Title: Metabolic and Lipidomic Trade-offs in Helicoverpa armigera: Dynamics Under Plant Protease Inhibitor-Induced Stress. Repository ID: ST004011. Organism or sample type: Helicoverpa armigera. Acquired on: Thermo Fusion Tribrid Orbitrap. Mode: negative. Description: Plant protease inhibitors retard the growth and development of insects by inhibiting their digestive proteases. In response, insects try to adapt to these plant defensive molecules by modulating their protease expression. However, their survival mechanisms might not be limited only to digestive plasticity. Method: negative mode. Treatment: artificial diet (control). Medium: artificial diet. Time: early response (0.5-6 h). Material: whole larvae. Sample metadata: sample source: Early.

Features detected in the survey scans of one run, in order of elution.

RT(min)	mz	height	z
9.97	825.501	2.3e4	-
9.97	841.534	1.7e4	1
9.97	954.503	1.5e4	1
9.97	909.522	1.1e4	-
9.97	777.493	1.0e4	1
9.97	696.514	9.5e3	-
9.97	825.488	8.8e3	-
10.00	653.500	5.4e4	1
10.00	828.555	2.9e4	-
10.00	660.461	2.1e4	-
10.00	842.425	1.8e4	1
10.00	944.550	1.2e4	1
10.00	1059.472	1.1e4	-
10.03	1096.494	7.3e4	1
10.03	1164.481	4.4e4	1
10.03	950.491	3.9e4	1
10.03	820.572	3.1e4	1
10.03	1018.478	2.6e4	1
10.03	741.481	2.3e4	1
10.03	1086.465	1.8e4	1
10.03	991.483	1.4e4	1
10.03	809.468	1.1e4	-
10.03	661.493	1.1e4	-
10.03	1154.453	9.6e3	-
10.06	669.450	3.7e4	1
10.06	1189.755	2.6e4	1
10.06	777.469	2.1e4	-
10.06	766.464	2.0e4	-
10.06	431.353	1.3e4	-
10.06	310.174	9.2e3	-
10.06	892.480	8.4e3	-
10.09	724.492	7.2e4	1
10.09	969.493	4.7e4	1
10.09	675.532	3.7e4	1
10.09	846.587	3.5e4	-
10.09	951.521	3.3e4	1
10.09	763.453	3.1e4	1
10.09	687.444	3.0e4	1
10.09	669.486	2.6e4	1
10.09	587.444	2.6e4	1
10.09	1037.480	2.3e4	1
10.09	797.534	1.9e4	-
10.09	1019.509	1.7e4	1
10.09	900.560	1.6e4	1
10.09	1105.467	1.3e4	1
10.09	755.431	1.3e4	-
10.09	985.610	1.3e4	-
10.09	831.440	1.2e4	1
10.09	1085.439	9.4e3	-
10.09	385.938	8.4e3	-
10.09	834.450	8.4e3	-
10.09	888.559	8.4e3	-
10.12	881.477	6.5e4	1
10.12	633.498	5.2e4	1
10.12	754.464	4.5e4	1
10.12	1191.770	4.0e4	1
10.12	949.464	3.9e4	1
10.12	749.544	2.2e4	1
10.12	577.456	1.8e4	-
10.12	1017.452	1.7e4	1
10.12	731.519	1.7e4	-
10.12	535.437	1.5e4	-
10.12	677.499	1.3e4	-
10.12	561.452	1.2e4	-
10.12	871.448	8.7e3	-
10.12	904.599	8.4e3	-
10.15	829.532	5.6e4	1
10.15	781.446	4.5e4	1
10.15	1131.483	4.0e4	1
10.15	897.519	2.7e4	1
10.15	811.513	2.4e4	-
10.15	635.442	2.4e4	-
10.15	757.536	2.0e4	-
10.15	742.502	2.0e4	1
10.15	822.452	2.0e4	1
10.15	889.529	1.9e4	1
10.15	886.551	1.9e4	-
10.15	694.490	1.7e4	-
10.15	597.382	1.6e4	-
10.15	985.480	1.5e4	1
10.15	826.487	1.3e4	-
10.15	917.421	1.2e4	-
10.15	1053.467	1.1e4	1
10.15	771.417	1.0e4	-
10.15	696.504	8.6e3	-
10.18	713.459	8.1e4	1
10.18	1063.496	6.8e4	1
10.18	844.535	2.5e4	1
10.18	839.505	2.5e4	1
10.18	849.434	2.0e4	1
10.18	792.480	1.9e4	-
10.18	1199.470	1.8e4	-
10.18	668.474	1.7e4	-
10.18	656.885	1.5e4	-
10.18	689.512	1.5e4	-
10.18	598.504	1.5e4	-
10.18	965.508	1.2e4	-
10.18	751.515	1.2e4	-
10.18	388.118	1.1e4	-
10.18	446.905	1.1e4	-
10.18	641.455	9.7e3	-
10.18	765.460	9.7e3	-
10.18	1033.495	9.1e3	-
10.21	756.518	5.9e4	1
10.21	248.960	5.4e4	-
10.21	826.528	3.5e4	1
10.21	880.532	2.5e4	1
10.21	768.519	2.4e4	1
10.21	341.109	2.3e4	-
10.21	667.471	2.2e4	-
10.21	917.493	2.0e4	1
10.21	791.477	1.5e4	-
10.21	528.463	1.4e4	-
10.21	894.514	1.2e4	-
10.21	437.324	1.2e4	-
10.21	890.438	1.2e4	-
10.21	948.520	1.1e4	-
10.21	907.493	1.1e4	-
10.21	821.521	1.1e4	-
10.21	750.509	9.0e3	-
10.24	520.910	5.5e4	-
10.24	852.501	5.0e4	1
10.24	870.550	4.8e4	1
10.24	742.540	4.3e4	1
10.24	588.897	3.2e4	-
10.24	854.517	2.8e4	-
10.24	306.919	2.0e4	-
10.24	832.487	1.6e4	-
10.24	578.867	1.4e4	-
10.24	985.699	1.1e4	1
10.24	377.085	1.1e4	-
10.24	922.504	9.9e3	-
10.27	384.935	8.1e4	-
10.27	910.503	7.3e4	1
10.27	978.491	4.5e4	1
10.27	720.498	3.7e4	1
10.27	840.539	2.5e4	-
10.27	645.452	2.5e4	-
10.27	525.452	2.5e4	-
10.27	1046.478	2.1e4	-
10.27	374.906	2.0e4	-
10.27	789.538	1.8e4	-
10.27	510.881	1.6e4	-
10.27	987.714	1.3e4	-
10.27	636.446	1.2e4	-
10.30	721.551	7.8e4	1
10.30	387.114	6.8e4	-
10.30	614.500	6.1e4	-
10.30	915.522	3.4e4	-
10.30	582.474	2.0e4	-
10.30	491.359	1.2e4	-
10.30	655.515	1.2e4	-
10.30	787.563	9.3e3	-
10.33	725.485	6.4e4	-
10.33	796.468	5.9e4	-
10.33	570.474	5.5e4	-
10.33	916.455	4.4e4	1
10.33	1010.458	4.3e4	-
10.33	540.464	3.5e4	1
10.33	864.455	3.5e4	-
10.33	722.514	2.9e4	-
10.33	681.533	2.6e4	-
10.33	770.452	2.4e4	-
10.33	1078.445	2.0e4	-
10.33	395.353	1.4e4	-
10.33	473.421	9.3e3	-
10.39	742.519	6.7e4	-
10.39	565.485	3.8e4	-
10.39	822.472	3.0e4	-
10.39	810.527	2.5e4	-
10.39	801.507	2.3e4	-
10.45	850.561	8.0e4	1
10.45	738.462	5.9e4	1
10.45	732.586	1.7e4	-
10.45	744.509	1.6e4	-
10.45	804.562	9.6e3	-
10.48	742.548	2.2e4	-
10.48	206.893	1.8e4	-
10.48	603.500	1.6e4	-
10.48	207.140	1.4e4	-
10.48	281.176	1.1e4	-
10.51	206.890	3.6e4	-
10.51	826.666	2.0e4	-
10.51	759.518	1.8e4	-
10.51	715.566	1.2e4	-
10.54	766.540	6.4e4	1
10.54	685.483	3.6e4	1
10.54	910.523	3.2e4	1
10.54	206.644	3.0e4	-
10.54	820.539	2.8e4	-
10.54	833.647	2.4e4	-
10.54	844.552	2.1e4	-
10.54	827.463	1.9e4	-
10.54	873.548	1.6e4	-
10.54	886.553	1.5e4	-
10.54	559.474	1.3e4	-
10.54	566.488	1.3e4	-
10.54	856.572	1.3e4	-
10.54	870.589	1.2e4	-
10.54	791.520	1.0e4	-
